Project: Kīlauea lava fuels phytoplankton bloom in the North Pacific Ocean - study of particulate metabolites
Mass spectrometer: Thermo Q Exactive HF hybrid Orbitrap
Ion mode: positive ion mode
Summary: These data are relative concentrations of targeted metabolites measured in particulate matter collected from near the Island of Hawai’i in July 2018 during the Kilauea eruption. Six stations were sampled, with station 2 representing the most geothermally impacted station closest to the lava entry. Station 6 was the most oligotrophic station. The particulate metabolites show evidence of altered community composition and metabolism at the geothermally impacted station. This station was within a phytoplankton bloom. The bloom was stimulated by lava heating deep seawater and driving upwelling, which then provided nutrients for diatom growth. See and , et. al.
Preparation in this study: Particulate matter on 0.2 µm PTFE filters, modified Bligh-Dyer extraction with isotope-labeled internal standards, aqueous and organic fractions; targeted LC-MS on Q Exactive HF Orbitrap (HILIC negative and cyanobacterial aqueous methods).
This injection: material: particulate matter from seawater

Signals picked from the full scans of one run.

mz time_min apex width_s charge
123.0405 0.52 1.9e7 1 -
143.0037 0.52 3.8e6 1 -
94.0456 0.52 3.4e6 1 -
113.9639 0.53 8.2e6 4 1
110.0203 0.53 4.7e6 4 -
154.9902 0.53 4.5e6 4 1
172.9564 0.53 3.0e6 4 1
171.9929 0.53 2.9e6 3 1
128.9509 0.53 2.3e6 3 1
148.9770 0.53 1.8e6 3 -
186.9563 0.53 1.5e6 3 -
199.9880 0.53 2.4e6 4 1
131.9743 0.53 1.5e6 4 -
176.9719 0.53 1.3e6 3 -
169.9773 0.53 1.1e6 4 -
118.0865 0.54 2.5e6 4 1
158.0029 0.54 1.7e6 3 1
194.1176 0.54 1.1e6 4 1
120.0238 0.55 1.7e6 3 1
143.0396 0.55 2.0e6 3 1
94.0059 0.56 1.2e6 5 1
118.0654 0.57 1.8e6 4 1
95.0496 0.57 1.4e6 3 1
93.0219 0.57 1.1e6 4 -
212.0740 0.57 1.5e6 4 1
100.0761 0.57 1.1e6 4 -
144.9822 0.58 1.9e6 7 -
184.0303 0.58 1.2e6 2 -
141.0065 0.59 4.0e6 2 -
182.0331 0.59 2.9e6 2 -
159.0171 0.59 2.7e6 2 -
143.0038 0.59 1.5e6 2 -
254.9870 0.59 1.1e6 1 -
125.9864 0.59 3.8e7 2 1
167.0129 0.59 3.6e7 3 1
265.0158 0.59 2.4e7 1 1
241.9997 0.59 1.6e7 1 1
129.0202 0.59 1.4e7 3 1
143.9969 0.59 1.3e7 2 -
211.0038 0.59 1.0e7 2 2
154.5137 0.59 9.6e6 1 2
192.0619 0.59 9.2e6 5 1
146.0299 0.59 6.6e6 3 1
199.4957 0.59 6.0e6 2 2
259.4642 0.59 4.2e6 2 -
212.0024 0.59 3.9e6 2 2
218.9925 0.59 3.7e6 2 2
260.4627 0.59 3.0e6 2 2
259.9647 0.59 2.8e6 2 -
190.4905 0.59 2.4e6 2 2
168.5650 0.59 2.3e6 3 -
198.4793 0.59 2.1e6 2 -
102.9707 0.59 2.0e6 2 -
278.9610 0.59 1.7e6 3 -
218.9838 0.59 1.7e6 1 -
165.0510 0.59 1.5e6 3 -
187.9878 0.59 1.4e6 2 -
193.0627 0.59 1.4e6 3 -
267.9940 0.59 1.4e6 1 -
105.0037 0.59 1.3e6 4 -
273.4616 0.59 1.2e6 4 2
109.5609 0.59 1.2e6 3 -
195.9766 0.59 1.1e6 2 -
151.0353 0.60 3.0e8 3 1
128.0194 0.60 1.1e8 3 1
110.0091 0.60 5.1e7 3 1
152.0361 0.60 3.9e7 3 1
169.0459 0.60 7.8e6 3 1
101.0256 0.60 7.3e6 3 -
111.0099 0.60 5.9e6 3 -
267.4530 0.60 2.6e6 3 2
91.5429 0.60 2.5e6 3 -
207.4845 0.60 2.0e6 2 -
200.4945 0.60 2.0e6 2 -
338.9294 0.60 1.7e6 4 -
279.9595 0.60 1.3e6 4 -
104.9082 0.60 1.1e6 2 -
140.0028 0.60 6.0e6 3 -
152.5096 0.60 5.7e6 3 -
180.0730 0.60 5.6e6 3 2
245.9900 0.60 1.6e6 3 -
140.5032 0.60 1.5e6 3 -
149.0081 0.60 1.5e6 4 -
156.0110 0.60 1.5e6 3 -
91.0281 0.60 1.4e6 3 -
164.5178 0.60 1.3e6 3 -
156.0141 0.60 1.3e6 4 -
281.4505 0.60 1.1e6 4 -
356.9217 0.60 1.1e6 3 -
131.4980 0.60 1.1e6 3 -
94.5472 0.61 1.3e7 2 -
118.0352 0.61 8.0e6 4 1
165.0678 0.61 6.9e6 3 -
103.0508 0.61 5.8e6 3 -
101.0534 0.61 2.5e6 3 -
262.0497 0.61 2.3e6 3 -
197.0063 0.61 2.2e6 3 2
99.5316 0.61 2.1e6 3 -
155.5124 0.61 1.9e6 2 -
317.9670 0.61 1.7e6 3 -
216.4714 0.61 1.4e6 3 -
285.4451 0.61 1.3e6 3 -
377.9353 0.61 1.2e6 2 -
114.4977 0.61 1.2e6 4 -
307.4314 0.61 1.1e6 2 -
105.4925 0.61 1.1e6 3 -
294.9636 0.61 1.1e6 3 -
161.5149 0.61 1.1e6 3 -
123.0405 0.61 4.2e8 3 1
94.0456 0.61 1.3e8 3 1
154.0134 0.61 8.5e7 3 2
141.0509 0.61 6.3e7 4 1
164.0669 0.61 5.7e7 4 1
102.0343 0.61 5.7e7 3 -
124.0414 0.61 5.5e7 3 1
100.0248 0.61 5.1e7 3 1
174.5268 0.61 5.0e7 3 2
97.9918 0.61 3.0e7 4 1
95.0444 0.61 2.7e7 3 -
142.5055 0.61 2.3e7 3 -
94.5460 0.61 1.9e7 3 -
139.0179 0.61 1.5e7 3 1
142.0518 0.61 7.1e6 4 1
270.9722 0.61 5.5e6 4 1
111.0395 0.61 5.2e6 4 -
130.9976 0.61 5.0e6 3 -
141.4889 0.61 5.0e6 3 -
286.9497 0.61 4.0e6 4 -
296.9531 0.61 3.6e6 3 -
222.9872 0.61 3.5e6 3 2
305.9404 0.61 2.6e6 3 2
95.5460 0.61 2.6e6 3 -
297.4537 0.61 2.4e6 2 -
305.9584 0.61 2.4e6 3 2
297.9514 0.61 2.4e6 2 2
116.0022 0.61 2.4e6 4 -
127.4784 0.61 2.3e6 3 -
302.4524 0.61 1.9e6 2 2
223.9865 0.61 1.9e6 4 -
146.9751 0.61 1.9e6 3 -
331.9380 0.61 1.8e6 3 3
162.5041 0.61 1.8e6 3 -
243.4827 0.61 1.5e6 2 -
131.9964 0.61 1.4e6 2 -
337.2638 0.61 1.4e6 2 3
104.0307 0.61 1.3e6 4 -
165.5082 0.61 1.3e6 3 -
431.9358 0.61 1.2e6 3 -
321.9363 0.61 1.2e6 2 -
292.6248 0.61 1.2e6 1 3
211.4792 0.61 1.1e6 3 -
295.4620 0.61 1.1e6 2 -
213.9691 0.61 1.1e6 3 -
149.4778 0.61 1.1e6 3 -
188.0618 0.61 1.1e6 3 -
155.5140 0.61 1.1e6 2 -
311.9987 0.61 1.1e6 4 -
156.9969 0.61 1.1e6 3 -
253.9788 0.61 1.1e6 2 -
162.0023 0.62 4.7e7 3 2
163.0187 0.62 4.5e7 3 2
155.0122 0.62 2.7e7 3 -
151.5108 0.62 2.4e7 3 2
150.4943 0.62 2.3e7 3 2
90.5264 0.62 1.8e7 3 -
171.0075 0.62 1.7e7 3 -
159.4996 0.62 1.5e7 3 2
175.5255 0.62 1.4e7 3 -
164.0175 0.62 1.2e7 3 -
236.9848 0.62 1.1e7 3 2
138.9863 0.62 8.8e6 3 -
147.9916 0.62 7.1e6 3 -
169.9910 0.62 6.3e6 3 -
163.0011 0.62 6.2e6 3 -
133.5002 0.62 5.6e6 3 -
143.5044 0.62 5.4e6 3 -
304.9419 0.62 5.1e6 2 2
102.5360 0.62 5.0e6 3 -
288.9827 0.62 4.1e6 4 1
224.4602 0.62 4.0e6 2 2
160.5161 0.62 3.8e6 3 -
225.4767 0.62 3.8e6 3 2
158.4831 0.62 3.7e6 3 -
122.5474 0.62 3.2e6 4 -
250.4728 0.62 2.8e6 2 -
136.4836 0.62 2.6e6 3 -
230.9760 0.62 2.5e6 3 -
177.0163 0.62 2.4e6 3 -
129.9811 0.62 2.3e6 2 -
332.6037 0.62 2.1e6 2 3
313.9472 0.62 2.1e6 3 2
293.4339 0.62 1.9e6 3 -
226.4753 0.62 1.8e6 3 -
333.4440 0.62 1.8e6 2 -
160.4984 0.62 1.8e6 3 -
290.9444 0.62 1.6e6 3 2
318.4648 0.62 1.6e6 2 2
447.9133 0.62 1.6e6 3 -
134.4990 0.62 1.6e6 2 -
221.9707 0.62 1.5e6 2 -
185.4982 0.62 1.5e6 3 -
183.0172 0.62 1.4e6 3 -
234.4641 0.62 1.4e6 3 -
171.5077 0.62 1.4e6 3 -
446.3910 0.62 1.4e6 2 -
232.4489 0.62 1.4e6 2 -
337.9297 0.62 1.4e6 2 3
111.5327 0.62 1.3e6 3 -
393.4125 0.62 1.2e6 2 -
314.9455 0.62 1.2e6 2 -
134.0007 0.62 1.2e6 3 -
225.4587 0.62 1.2e6 3 -
241.4542 0.62 1.2e6 2 -
424.8972 0.62 1.1e6 3 -
432.8677 0.62 1.1e6 2 -
359.4111 0.62 1.1e6 2 -
182.5156 0.62 1.9e7 3 -
244.9735 0.62 1.1e7 2 2
203.9981 0.62 5.4e6 3 -
237.9833 0.62 4.5e6 3 2
312.9307 0.62 4.3e6 2 2
179.9812 0.62 3.9e6 3 -
233.4655 0.62 3.8e6 2 -
242.4841 0.62 3.7e6 3 2
317.4665 0.62 3.2e6 2 -
325.4552 0.62 3.2e6 2 2
245.9721 0.62 3.0e6 3 -
234.4952 0.62 2.8e6 2 2
172.0062 0.62 2.8e6 3 -
183.5143 0.62 2.5e6 3 -
195.0401 0.62 2.5e6 3 2
385.4237 0.62 2.2e6 2 2
257.4980 0.62 2.2e6 2 2
190.5043 0.62 2.2e6 3 -
252.9623 0.62 2.0e6 2 -
311.4577 0.62 1.9e6 2 2
373.9157 0.62 1.8e6 2 2
167.4883 0.62 1.8e6 3 -
326.4536 0.62 1.7e6 3 -
183.0158 0.62 1.6e6 2 -
386.4223 0.62 1.6e6 2 2
313.9290 0.62 1.6e6 2 -
378.4335 0.62 1.6e6 2 2
320.9195 0.62 1.5e6 2 -
265.4868 0.62 1.5e6 2 -
185.0050 0.62 1.4e6 3 -
219.4680 0.62 1.4e6 2 -
306.9568 0.62 1.4e6 2 -
330.9229 0.62 1.3e6 2 -
492.3626 0.62 1.3e6 2 -
294.4637 0.62 1.3e6 3 -
377.4350 0.62 1.3e6 2 -
367.3999 0.62 1.2e6 2 -
445.3923 0.62 1.2e6 2 -
234.4820 0.62 1.2e6 3 -
238.9648 0.62 1.2e6 2 -
165.0163 0.62 1.2e6 2 -
445.8927 0.62 1.2e6 2 -
408.9197 0.62 1.1e6 3 -
324.9317 0.62 1.1e6 3 -
202.9972 0.63 5.1e7 3 1
244.0239 0.63 1.8e7 3 1
218.9748 0.63 1.4e7 2 -
221.0078 0.63 1.3e7 2 1
172.0240 0.63 4.9e6 3 2
183.5321 0.63 4.6e6 3 -
260.0014 0.63 4.5e6 2 -
197.9919 0.63 3.4e6 3 -
195.9589 0.63 3.1e6 3 -
340.9447 0.63 2.0e6 2 -
322.9342 0.63 1.8e6 2 -
178.9963 0.63 1.6e6 3 -
245.0243 0.63 1.6e6 2 -
180.0128 0.63 1.6e6 3 -
173.0229 0.63 1.5e6 3 -
168.5049 0.63 1.4e6 3 -
363.9607 0.63 1.3e6 2 -
338.9116 0.63 1.1e6 2 -
142.9386 0.63 7.3e6 1 -
368.9398 0.63 7.3e6 1 -
245.9357 0.63 3.9e6 2 -
384.9174 0.63 3.5e6 1 1
510.8596 0.63 1.3e6 2 -
299.9308 0.63 1.1e6 1 -
316.9778 0.64 9.4e6 1 1
229.9583 0.64 7.4e6 2 -
293.9616 0.64 2.9e6 1 -
436.9148 0.64 2.0e6 3 -
452.8923 0.64 1.5e6 3 -
327.9763 0.64 1.1e6 3 -
141.0064 0.64 4.7e7 2 1
182.0330 0.64 3.0e7 2 1
117.9907 0.64 1.2e7 2 1
254.9868 0.64 1.1e7 1 1
199.4957 0.64 4.4e6 1 -
332.9552 0.64 4.3e6 2 -
251.9400 0.64 3.7e6 2 -
212.0024 0.64 3.3e6 1 -
231.9709 0.64 3.3e6 1 -
207.4845 0.64 3.2e6 1 -
228.9241 0.64 3.2e6 2 -
99.9803 0.64 2.8e6 1 -
137.9982 0.64 2.4e6 1 -
309.9392 0.64 2.1e6 1 -
247.9559 0.64 1.9e6 1 -
233.9668 0.64 1.6e6 3 -
145.0012 0.64 1.5e6 1 -
219.9911 0.64 1.4e6 2 -
163.0116 0.64 1.3e6 1 -
186.0277 0.64 1.3e6 1 -
208.0395 0.64 1.2e6 5 -
159.0170 0.65 3.0e7 2 1
164.9205 0.65 7.3e6 2 -
136.0011 0.65 6.3e6 1 -
142.0073 0.65 4.5e6 1 -
160.0178 0.65 3.9e6 1 -
183.0339 0.65 3.3e6 1 -
260.9356 0.65 3.1e6 1 -
278.9009 0.65 2.6e6 1 -
268.8721 0.65 1.9e6 1 -
156.9840 0.65 1.6e6 1 -
336.8595 0.65 1.2e6 1 -
304.9138 0.65 1.1e6 1 -
198.9651 0.65 3.4e6 2 -
176.8676 0.65 3.0e6 3 1
157.9385 0.65 2.7e6 2 -
200.9622 0.65 2.7e6 2 -
174.8706 0.65 2.6e6 3 1
217.8942 0.65 2.6e6 2 -
215.8971 0.65 2.4e6 3 -
175.9491 0.65 2.4e6 2 -
159.9356 0.65 2.3e6 2 -
194.8783 0.65 1.6e6 2 -
177.9461 0.65 1.5e6 3 -
294.8850 0.65 1.4e6 1 -
173.9161 0.65 1.4e6 2 -
167.9673 0.65 1.3e6 4 -
190.8481 0.65 1.3e6 2 -
328.7491 0.65 1.2e6 1 -
183.9449 0.65 1.1e6 3 -
396.7365 0.65 1.1e6 2 -
186.8965 0.65 1.1e6 3 -
192.8452 0.65 1.1e6 2 -
338.7779 0.65 1.1e6 1 -
280.8376 0.65 1.1e6 3 -
234.8262 0.66 4.3e6 2 1
275.8528 0.66 2.5e6 2 -
250.8037 0.66 1.7e6 2 -
273.8556 0.66 1.7e6 2 -
248.8067 0.66 1.5e6 2 -
277.8499 0.66 1.3e6 2 -
192.8812 0.66 1.2e6 2 -
252.8368 0.66 1.1e6 2 -
232.8291 0.67 3.1e6 2 -
292.7847 0.67 7.1e6 2 1
350.7435 0.67 6.6e6 2 1
290.7877 0.67 4.2e6 2 1
408.7021 0.67 3.9e6 2 1
468.6580 0.67 3.3e6 2 -
348.7464 0.67 3.1e6 2 -
354.7376 0.67 2.8e6 2 -
466.6609 0.67 2.7e6 2 -
412.6963 0.67 2.7e6 2 -
524.6196 0.67 2.4e6 2 1
470.6551 0.67 2.0e6 2 -
296.7790 0.67 1.9e6 2 -
308.7626 0.67 1.8e6 2 -
584.5753 0.67 1.8e6 2 -
702.4894 0.67 1.7e6 2 -
406.7050 0.67 1.7e6 2 -
586.5723 0.67 1.5e6 2 -
700.4924 0.67 1.5e6 2 -
644.5311 0.67 1.4e6 2 -
530.6109 0.67 1.4e6 2 -
642.5339 0.67 1.4e6 2 -
366.7215 0.67 1.3e6 2 -
704.4867 0.67 1.3e6 2 -
484.6354 0.67 1.3e6 2 -
391.7183 0.67 1.1e6 2 -
306.7655 0.67 1.1e6 2 -
310.7597 0.67 1.1e6 2 -
426.6767 0.67 1.1e6 2 -
424.6800 0.67 1.1e6 2 -
256.8206 0.68 3.4e7 2 -
254.8236 0.68 2.6e7 2 -
314.7792 0.68 2.0e7 2 -
258.8177 0.68 1.6e7 2 -
372.7379 0.68 1.6e7 2 -
196.8651 0.68 1.5e7 2 -
198.8621 0.68 1.4e7 2 -
138.9064 0.68 1.3e7 3 -
316.7763 0.68 1.3e7 2 -
312.7821 0.68 1.3e7 2 -
430.6966 0.68 1.2e7 2 -
374.7349 0.68 1.2e7 2 -
432.6937 0.68 1.2e7 2 -
140.9035 0.68 9.5e6 2 -
370.7408 0.68 8.4e6 2 -
490.6524 0.68 7.7e6 2 -
488.6553 0.68 6.7e6 2 -
